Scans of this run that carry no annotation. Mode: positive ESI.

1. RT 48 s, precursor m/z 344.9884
peak_mz,Abund
104.992,471
197.077,220
199.037,253
226.141,37
262.981,1000
271.116,202

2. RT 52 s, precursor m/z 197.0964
peak_mz,Abund
69.040,63
70.048,199
82.048,35
85.067,107
110.042,93
111.075,63
112.078,287
119.085,46
139.070,216
140.073,1000
152.929,29
182.080,26
197.093,57

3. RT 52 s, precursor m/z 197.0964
peak_mz,Abund
69.017,56
69.045,81
70.048,140
85.067,68
112.078,117
139.070,173
140.073,1000
156.065,39
197.094,539

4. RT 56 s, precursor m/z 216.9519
peak_mz,Abund
98.975,458
132.932,49
154.929,42
173.077,195
198.897,204
216.951,1000

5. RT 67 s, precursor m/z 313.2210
peak_mz,Abund
108.012,49
170.013,174
234.890,143
251.124,1000
252.125,139
254.890,71

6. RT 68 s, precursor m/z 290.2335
peak_mz,Abund
85.029,1000
127.112,39
147.121,27
229.144,171

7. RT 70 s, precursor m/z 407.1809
peak_mz,Abund
156.979,189
176.969,85
177.059,76
200.970,1000
261.059,138
291.238,137
327.118,28
347.015,26

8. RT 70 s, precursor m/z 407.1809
peak_mz,Abund
103.131,243
116.947,89
118.010,199
176.968,174
200.968,755
291.236,89
316.934,108
327.120,41
345.087,96
389.219,181
407.176,1000

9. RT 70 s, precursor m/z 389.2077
peak_mz,Abund
61.084,229
64.978,83
98.976,1000
182.997,637
183.068,227
183.999,45
216.947,45
267.089,50
283.127,144
327.107,95
352.905,94

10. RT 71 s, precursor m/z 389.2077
peak_mz,Abund
69.069,79
98.975,252
103.131,65
182.996,439
285.099,88
327.112,1000
327.156,25
328.115,133

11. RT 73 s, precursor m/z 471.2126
peak_mz,Abund
180.975,228
183.063,692
251.126,1000
252.125,118
287.843,154
309.940,54
320.826,658
411.024,347

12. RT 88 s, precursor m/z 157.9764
peak_mz,Abund
98.961,900
99.114,49
116.947,1000

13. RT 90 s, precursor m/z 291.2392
peak_mz,Abund
85.029,1000
86.031,25
127.112,22
229.143,213
291.236,674

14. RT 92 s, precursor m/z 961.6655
peak_mz,Abund
492.321,1000
493.330,84
605.969,43
952.478,26
961.655,785

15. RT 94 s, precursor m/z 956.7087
peak_mz,Abund
341.282,42
416.312,92
434.320,803
435.325,49
440.849,58
452.328,698
453.334,100
470.340,1000
471.345,197
487.366,49
926.316,122
936.214,70
939.670,538
940.668,49

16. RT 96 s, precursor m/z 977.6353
peak_mz,Abund
508.294,1000
509.299,58
917.380,62
937.030,67
977.622,600

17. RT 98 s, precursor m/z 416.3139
peak_mz,Abund
76.039,149
124.122,71
125.094,42
199.149,64
200.121,88
209.134,189
226.166,46
244.181,100
254.168,65
322.257,48
323.268,101
341.276,476
342.276,62
416.311,1000

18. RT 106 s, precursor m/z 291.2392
peak_mz,Abund
85.028,1000
89.058,30
110.062,26
147.122,44
160.950,51
184.905,25
213.903,60
228.956,34
229.146,182
247.057,76

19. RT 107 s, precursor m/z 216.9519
peak_mz,Abund
98.976,1000
114.918,363

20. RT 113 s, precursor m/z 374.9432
peak_mz,Abund
182.117,94
213.046,466
216.948,1000
256.966,158

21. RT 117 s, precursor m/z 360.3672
peak_mz,Abund
137.057,72
149.059,55
207.103,101
213.047,41
360.362,1000

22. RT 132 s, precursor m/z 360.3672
peak_mz,Abund
64.976,37
91.053,1000
171.116,117
268.300,441
300.836,71

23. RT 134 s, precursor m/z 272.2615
peak_mz,Abund
104.070,397
213.007,55
272.259,1000

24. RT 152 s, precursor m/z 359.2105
peak_mz,Abund
71.084,71
91.054,837
111.043,172
192.109,114
244.093,43
268.301,1000

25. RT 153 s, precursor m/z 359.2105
peak_mz,Abund
61.055,940
73.064,329
91.050,529
97.063,213
123.041,540
123.081,160
139.077,625
161.095,293
167.070,297
271.098,318
294.241,437
298.928,539
341.244,205
359.206,1000

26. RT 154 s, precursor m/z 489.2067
peak_mz,Abund
110.067,157
453.220,117
454.226,28
455.230,21
489.202,1000

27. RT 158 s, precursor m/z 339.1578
peak_mz,Abund
62.982,919
181.158,176
197.096,115
197.126,145
255.115,229
256.963,56
257.970,79
277.154,175
278.944,53
282.086,70
283.089,310
339.155,1000

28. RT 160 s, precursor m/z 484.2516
peak_mz,Abund
73.067,789
101.059,96
133.065,116
135.079,277
173.097,76
219.122,84
227.082,1000
228.085,96
243.209,111
280.122,59
297.091,93
341.277,58
359.139,127
360.140,135

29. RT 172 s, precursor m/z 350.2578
peak_mz,Abund
115.095,396
143.090,250
171.119,1000
172.120,131
186.986,37
189.113,129
213.127,169
255.192,127
290.106,190

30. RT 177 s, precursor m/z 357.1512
peak_mz,Abund
62.037,469
80.948,360
112.111,561
137.059,389
161.094,408
201.168,590
209.077,375
235.092,1000
241.227,345
275.142,410
281.183,824
324.984,737
341.019,344

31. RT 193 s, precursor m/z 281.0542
peak_mz,Abund
109.066,59
150.024,109
265.021,92
281.051,1000

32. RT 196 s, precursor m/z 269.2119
peak_mz,Abund
69.069,212
104.993,337
169.157,52
269.208,1000

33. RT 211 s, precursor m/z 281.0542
peak_mz,Abund
67.054,122
73.046,345
95.088,373
248.989,354
265.009,134
281.050,1000

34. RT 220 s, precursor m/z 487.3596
peak_mz,Abund
137.058,33
228.157,27
346.333,1000
347.339,172
408.962,27
469.339,25
487.361,388

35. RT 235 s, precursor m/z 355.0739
peak_mz,Abund
73.046,1000
83.086,283
111.114,263
153.126,153
178.135,519
178.988,232
266.998,913
320.302,80
355.069,497

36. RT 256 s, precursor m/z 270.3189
peak_mz,Abund
71.084,142
85.100,276
155.082,92
270.317,1000

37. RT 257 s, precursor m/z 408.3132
peak_mz,Abund
67.002,69
81.018,1000
94.026,171
108.043,100
122.058,98
136.072,76
137.080,110
150.090,59
164.104,65
178.119,121
192.134,53
206.151,75
249.164,48
250.177,605

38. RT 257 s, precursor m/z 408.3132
peak_mz,Abund
81.018,915
94.026,133
150.088,90
178.118,46
192.137,96
206.152,125
221.175,239
248.162,131
249.168,68
250.177,1000
251.180,50
266.173,349
362.301,84
406.292,109

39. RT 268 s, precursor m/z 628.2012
peak_mz,Abund
73.047,121
149.046,53
207.033,41
223.064,264
266.999,153
281.050,204
297.082,37
341.018,151
342.017,24
355.070,1000
356.070,132
371.101,195
372.102,29
429.088,117

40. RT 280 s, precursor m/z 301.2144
peak_mz,Abund
165.128,132
301.211,1000

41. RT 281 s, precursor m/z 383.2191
peak_mz,Abund
104.992,92
109.097,56
116.063,42
123.117,48
182.950,115
268.125,126
301.211,1000
302.214,282

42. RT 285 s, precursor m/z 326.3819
peak_mz,Abund
264.161,140
269.130,102
326.378,1000

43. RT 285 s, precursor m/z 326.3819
peak_mz,Abund
121.060,46
326.378,1000

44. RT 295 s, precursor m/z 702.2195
peak_mz,Abund
73.047,121
207.032,55
223.063,261
267.000,116
281.051,298
297.083,121
341.018,306
342.017,69
355.070,1000
356.070,146
371.100,341
429.089,393
430.089,77
445.119,104

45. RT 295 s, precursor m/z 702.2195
peak_mz,Abund
149.045,57
223.064,323
281.052,109
297.082,181
341.018,92
355.070,451
356.070,50
371.101,1000
372.102,102
429.089,522
430.090,95
445.120,548
446.122,112
702.215,46

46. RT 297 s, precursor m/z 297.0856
peak_mz,Abund
177.119,70
281.050,1000
281.508,33

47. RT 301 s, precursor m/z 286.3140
peak_mz,Abund
97.066,105
139.073,136
286.312,1000

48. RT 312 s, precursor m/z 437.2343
peak_mz,Abund
111.081,105
115.074,103
159.077,59
227.082,41
231.823,25
237.149,89
239.149,135
392.341,43
437.229,1000

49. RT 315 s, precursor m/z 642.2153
peak_mz,Abund
73.046,56
147.068,251
163.061,57
223.051,75
237.079,360
237.132,58
267.000,182
281.049,251
297.081,170
341.015,213
355.070,1000
356.068,378
371.101,283
429.087,121

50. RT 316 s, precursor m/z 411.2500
peak_mz,Abund
64.978,83
104.993,74
113.059,75
189.127,23
279.226,42
329.243,1000
330.240,71
411.249,196

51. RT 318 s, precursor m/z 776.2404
peak_mz,Abund
73.047,87
223.063,212
266.998,77
281.050,452
297.081,133
341.017,350
355.070,1000
356.070,130
371.101,587
372.101,67
415.038,71
429.087,405
445.120,225
503.106,88

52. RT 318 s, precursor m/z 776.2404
peak_mz,Abund
223.063,166
281.051,186
297.083,218
341.017,71
355.070,383
371.101,1000
372.102,98
429.089,427
445.120,500
503.106,301
504.105,65
519.139,109
741.193,68
776.232,132

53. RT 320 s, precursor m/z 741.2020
peak_mz,Abund
73.046,276
147.064,365
207.028,172
221.083,176
271.157,216
281.051,1000
282.051,170
341.018,291
355.069,344
413.257,175
415.037,473
429.095,174
503.103,257
535.381,220

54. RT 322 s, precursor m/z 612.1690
peak_mz,Abund
73.046,52
207.033,144
223.063,362
267.000,41
281.051,1000
282.051,125
297.081,130
298.085,22
355.070,603
356.069,87
400.985,35

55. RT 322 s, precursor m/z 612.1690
peak_mz,Abund
223.063,333
266.996,28
281.051,1000
282.052,92
297.083,871
298.081,55
299.059,26
355.070,788
356.074,88
371.101,145
400.989,25
489.056,71
505.086,73
612.165,32

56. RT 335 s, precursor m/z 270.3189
peak_mz,Abund
85.101,215
270.316,1000

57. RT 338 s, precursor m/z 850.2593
peak_mz,Abund
73.047,68
221.084,55
223.063,181
266.998,69
281.051,207
297.082,70
341.018,195
355.070,1000
356.070,112
371.102,610
372.102,54
429.089,341
445.120,202
503.109,61

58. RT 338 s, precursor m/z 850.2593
peak_mz,Abund
223.063,100
281.051,176
297.083,111
355.070,811
356.071,105
371.101,1000
372.102,81
429.088,223
445.120,533
446.122,68
503.107,142
519.140,80
815.215,113
850.251,292

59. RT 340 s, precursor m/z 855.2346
peak_mz,Abund
184.073,1000
282.048,324
284.047,338
343.018,623
355.070,531
356.072,945
357.067,640
358.069,659
372.105,491
373.099,700
374.098,605
432.085,319
447.118,422
449.118,304

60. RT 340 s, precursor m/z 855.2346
peak_mz,Abund
184.073,664
357.066,892
358.069,1000
371.100,665
372.101,618
373.098,680
374.098,895
431.087,558
432.089,469
446.116,449
447.119,771
448.121,636
449.115,824
820.213,510

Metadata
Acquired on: 6560 Q-TOF LC/MS
Study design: Untargeted LC-HRMS lipidomics platform applied to zebrafish liver tissue.
Run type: pooled QC
Project: Lipidomics of zebrafish liver tissues
Keywords: lipidomics
